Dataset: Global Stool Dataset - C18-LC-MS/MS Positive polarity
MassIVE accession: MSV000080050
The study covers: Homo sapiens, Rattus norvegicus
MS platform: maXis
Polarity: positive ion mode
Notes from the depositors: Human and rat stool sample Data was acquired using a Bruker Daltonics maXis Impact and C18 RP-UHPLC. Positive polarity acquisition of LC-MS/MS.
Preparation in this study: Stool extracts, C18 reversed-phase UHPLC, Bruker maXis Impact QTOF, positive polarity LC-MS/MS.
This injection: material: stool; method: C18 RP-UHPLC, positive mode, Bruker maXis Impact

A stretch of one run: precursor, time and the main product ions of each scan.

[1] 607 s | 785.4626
Tall (over 30%)	785.4606
Short (up to 10%)	371.2844 432.2954 103.0394 476.3282 179.1096 487.2174 224.1787 573.2666 247.2014 465.2913 355.2619 402.2650 487.3744 558.8616 274.2697 768.7396 129.1007 313.1306 478.3737 109.0995 235.1698 395.2513 617.2308 710.5983 155.1173 207.1028 327.1867

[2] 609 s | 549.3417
Tall (over 30%)	257.1636
Medium (10 to 30%)	258.1659 180.1009
Short (up to 10%)	229.1667

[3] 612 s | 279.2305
Tall (over 30%)	149.0221
Medium (10 to 30%)	150.0243 121.0295
Short (up to 10%)	107.0856 151.0264 277.2205

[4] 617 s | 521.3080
Tall (over 30%)	521.3075
Short (up to 10%)	463.2969 128.0572 435.2024 170.0496 195.0517 145.1012 479.3438 336.1598 367.2303 125.0586 247.2052 495.9531 217.0719 193.1546 291.0408 456.7981 189.1178 249.0525 323.0927 335.3185 165.1575 336.1306 335.1741 350.2332 133.1008 175.1020 208.0823

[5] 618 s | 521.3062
Tall (over 30%)	521.3082
Medium (10 to 30%)	107.0855 119.0833 222.0567 161.1318 481.3616
Short (up to 10%)	519.3362 257.0905 165.0824 185.0417 156.0364 109.1254 376.3251 223.0717 291.1121 329.1123 191.1021 468.3020 482.3823 209.7804 130.0647 200.1257 284.2513 163.1467 186.0388 147.1180 237.1248 244.0991

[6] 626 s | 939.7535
Tall (over 30%)	639.4874 640.4911 357.2296
Medium (10 to 30%)	339.2196 375.2416 358.2332 641.4931
Short (up to 10%)	340.2201 376.2468

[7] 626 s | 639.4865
Tall (over 30%)	357.2320 339.2217 375.2411
Medium (10 to 30%)	340.2178 376.2484 321.2068 358.2333 341.2143 337.2556 639.4868 327.2248 343.2208
Short (up to 10%)	323.2500 328.2321 319.2200 345.2282 338.2290 322.2150 358.2789 339.2849 520.3552 317.1981 327.2577 341.1574 225.9143 285.1776 359.2368 262.2535

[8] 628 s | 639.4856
Tall (over 30%)	339.2191 357.2311 358.2344 375.2398
Medium (10 to 30%)	321.2068 340.2242 639.4794 301.1453 376.2446 327.2281
Short (up to 10%)	323.2494 337.2148 341.2119 337.1703 338.2588 357.2854 103.0375 344.1668 343.2134 561.4000 580.3652 324.2532 191.2012 320.2398 337.2644 579.3625 166.1196 335.2547

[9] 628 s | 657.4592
Tall (over 30%)	359.2545 355.1908
Medium (10 to 30%)	337.1810 339.1794 360.2552 357.1952 185.0105
Short (up to 10%)	359.1884 271.0825 323.2534 299.1166 655.3937 336.1768 238.0625 655.4597 335.1430 354.1862 657.4589 215.0548 203.0222 375.1978 341.1809 297.1104 301.1061 654.4069 335.1683 356.1970 213.0389

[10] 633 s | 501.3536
Tall (over 30%)	501.3570
Medium (10 to 30%)	499.3566
Short (up to 10%)	492.8550 483.3528 481.3396 449.4992 253.1608 161.1322 165.0912 278.2046 368.8893 134.0966 121.0632 394.1971 221.1529 360.6664 195.0850 213.0522 416.2141 235.1547 89.0729 228.1842 481.2908 485.0008 200.9927 303.0861 499.1101 164.0737

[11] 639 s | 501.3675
Tall (over 30%)	499.3239 499.3568 173.0541 165.0838 284.1713 279.1623 241.1189 445.3374 195.0687 177.9520 201.1142 109.0757 252.1241 449.1754 464.1183 397.2108 135.1165 185.0400 285.0815 261.0647 139.1125 373.1475 399.2893 225.1202 119.0835 121.0984 124.0849 161.0202

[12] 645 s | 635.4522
Tall (over 30%)	355.2117 337.2028 373.2237 635.4500 321.2378
Medium (10 to 30%)	356.2206 338.2045 374.2300 328.2275 335.2473
Short (up to 10%)	329.2453 335.1280 125.0184 374.3145 291.2089 183.0520 299.2589 327.3003 633.4125 200.1198 334.2366 341.2994 473.3477 322.2494 357.2688 107.0854 633.2542 334.7250

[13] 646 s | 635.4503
Tall (over 30%)	355.2119 373.2240 635.4446 321.2331
Medium (10 to 30%)	356.2220 327.2281 322.2435 337.2047 335.2218 345.1196 338.2125 339.1860 328.2367
Short (up to 10%)	329.2177 335.2484 336.6522 305.2008 339.2518 632.4332 336.4152 375.2310 319.1604 285.1201 227.9951 255.1025 194.1118 299.3225 227.0267

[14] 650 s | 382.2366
Tall (over 30%)	135.0439 382.2413
Medium (10 to 30%)	161.0602 321.2306 355.2155 107.0870 201.0565 129.0468 133.0656 145.0701 109.1030 353.2275 95.0862 105.0664 147.1134 209.1853 157.0223 159.0785 175.1471 337.2079 158.0627 163.1181 210.1149 185.0103 223.1709 155.0632 173.0620 199.1374

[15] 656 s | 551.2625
Tall (over 30%)	551.2639 523.2664
Medium (10 to 30%)	495.2725 524.2690
Short (up to 10%)	422.2463 451.2449 537.2411 436.2205 522.2625 536.2272 496.2844 423.2538 147.1116 449.2133 299.1668 508.2391 452.2499 411.3576 435.2282 165.0902 477.2369 300.1756 523.3566 533.2629 535.2457 478.2486 425.2549 428.9254

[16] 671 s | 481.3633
Tall (over 30%)	481.3603
Medium (10 to 30%)	479.3333 341.1717 110.0577 463.4116 179.1471 449.2582 113.0408 205.1501 105.0773 250.8787 341.2414 343.2087 390.2490 433.2305 223.0164 349.2300 241.0623 415.3511 135.1198 133.0813 159.1189 161.1236 180.1067 420.1614 107.0836 231.1364 241.2012

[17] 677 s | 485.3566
Tall (over 30%)	485.3585
Medium (10 to 30%)	149.0870 483.3503 360.2700 480.4586 114.0935 173.0120 180.1033 412.0879 232.0224
Short (up to 10%)	157.0145 193.0193 289.1821 259.2303 163.1558 245.1094 315.1639 364.1286 421.9638 399.3839 184.8873 313.0745 450.2537 188.0804 176.1117 228.0910 247.1947 369.2787

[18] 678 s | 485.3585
Tall (over 30%)	485.3618
Medium (10 to 30%)	482.3565 482.3721 255.0607 194.8884 133.0998 197.1258 220.1377 292.0223 158.9687 170.0783 293.0388 287.1682 283.2507 109.1152 353.1940 178.0714 381.2003 456.2682 463.4207 470.2968 153.1263 192.0875 233.0900 271.1978 417.2939
Short (up to 10%)	384.0075 329.2248

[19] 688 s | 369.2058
Tall (over 30%)	369.2068
Medium (10 to 30%)	201.0239 216.9862 156.9723 324.3089 172.9354 153.0252 173.1245
Short (up to 10%)	267.1680 116.9519 144.9586 159.1154 189.0769 163.1280 170.9917 234.9932 268.2528 279.2800 327.2285 185.1426 180.0181 350.3191 145.0280 175.0075 232.1710 100.9618 155.0358 245.1345

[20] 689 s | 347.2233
Tall (over 30%)	143.0146 104.9994 133.0337 115.0219
Medium (10 to 30%)	89.0077 161.0281 287.2285 162.0306
Short (up to 10%)	144.0164 168.0234 188.0670 95.0860 106.0066 119.0227 135.0860 249.1123 105.0361 217.1833 135.0312 146.0159 149.1357 230.9732 133.0973 216.9784 234.9945 160.9848 194.0039 308.1945

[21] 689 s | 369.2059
Tall (over 30%)	369.2052 216.9817
Medium (10 to 30%)	134.9403 327.2333 198.9659 331.0297 161.0373 141.0251 158.9939 198.9911 326.1510 158.0548 153.0373 193.1545 212.9823 328.2544 197.0625 324.3246 241.1455 128.9833 143.9168 162.0759 189.0712 229.1909 235.9629
Short (up to 10%)	146.1623 162.9780 322.9960

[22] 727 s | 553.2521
Tall (over 30%)	553.2516
Medium (10 to 30%)	370.1922 337.2701 175.0099 213.0869 317.0932 118.9770 351.0930 357.2621 257.8910 337.2138 472.4361 463.7919 267.1792 413.1093 550.4633 551.4260 123.0770 157.0219 261.1797 399.2766 425.7655 133.0950 241.0770 389.7028 551.3402 212.9969 281.2630

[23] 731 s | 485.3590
Tall (over 30%)	485.3575
Short (up to 10%)	175.1434 164.1526 357.2822 189.1633 270.1377 278.8448 276.0933 321.2802 222.9478 462.2779 483.1856 107.0917 159.1152 208.0336 400.7119 249.1122 121.0982 191.9769 284.2513 165.1678 131.0527 448.8376 120.0810 137.0521 341.2154 179.1868 319.6860

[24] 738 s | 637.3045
Tall (over 30%)	581.2430 393.0838 525.1781 337.0233 637.3019
Medium (10 to 30%)	582.2457 147.1164 469.1148 526.1814
Short (up to 10%)	335.2573 394.0890 338.0281 583.2514 295.1057 239.0483 327.2267 527.1760 189.1613

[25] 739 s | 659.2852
Tall (over 30%)	659.2866
Medium (10 to 30%)	335.2561 391.1683 583.2247 347.2971 583.2619
Short (up to 10%)	303.2661 336.2568 344.2258 351.2647 268.2104 345.1630 527.1140 341.7371 291.2784 540.2007 639.3386 329.2207 421.3326 505.8339 125.0320 345.2563 147.1180 287.2284 377.0622 475.0497 183.0873 220.0193

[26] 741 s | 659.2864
Tall (over 30%)	659.2827
Medium (10 to 30%)	347.2906 639.3166 380.1756 335.2504 242.1094 343.2276
Short (up to 10%)	349.2589 347.1600 398.2804 117.0918 370.0202 389.2401 474.1575 231.0516 344.2300 356.0830 317.1146 291.2545 367.0780 195.7797 215.0442 637.9407 654.3262 352.2077 404.8808 440.2880 125.0208

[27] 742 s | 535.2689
Tall (over 30%)	535.2692
Short (up to 10%)	311.2183 462.2437 477.2525 335.2555 293.1850 336.2477 184.0733 308.9665 164.0536 344.9788 315.9727 506.2466 337.1873 123.1213 147.0700 283.1913 312.7691 447.2294 177.1653 291.1396 453.1568 391.1253 464.3003 147.1158 222.1594 464.2664 163.1383

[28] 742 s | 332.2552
Tall (over 30%)	105.0743 175.1477 141.1272 299.2528 245.2259 121.1049 163.1544 161.1355 263.2314 147.1165 189.0580 309.7636 147.0796 165.1261 199.0364 113.0578 159.1140 240.2576 180.0636 247.8686 176.1587 97.0649 169.1561 124.1247 149.0218 108.0795 189.1612 195.1908

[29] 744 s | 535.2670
Tall (over 30%)	535.2694
Short (up to 10%)	507.2870 311.2180 282.9375 463.2823 377.0624 268.9400 395.0862 413.0847 270.9523 300.9759 506.2246 272.9358 167.0314 297.1122 176.8321 393.0699 189.0088 296.9799 431.0838 147.1174 157.0273 256.9221 298.9767 425.0531 432.1220 314.9666 508.2671

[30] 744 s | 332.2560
Tall (over 30%)	253.2507 141.1300 123.1125 235.2332 124.0925 207.1187 279.6990 189.1345 137.1298 145.0967 201.1660 246.2296 107.0837 121.1081 184.0679 133.0981 197.8632 225.1202 136.1208 281.2453 177.1574 181.1535 152.1148 290.1536 109.1001 117.0640 147.1178 165.1528
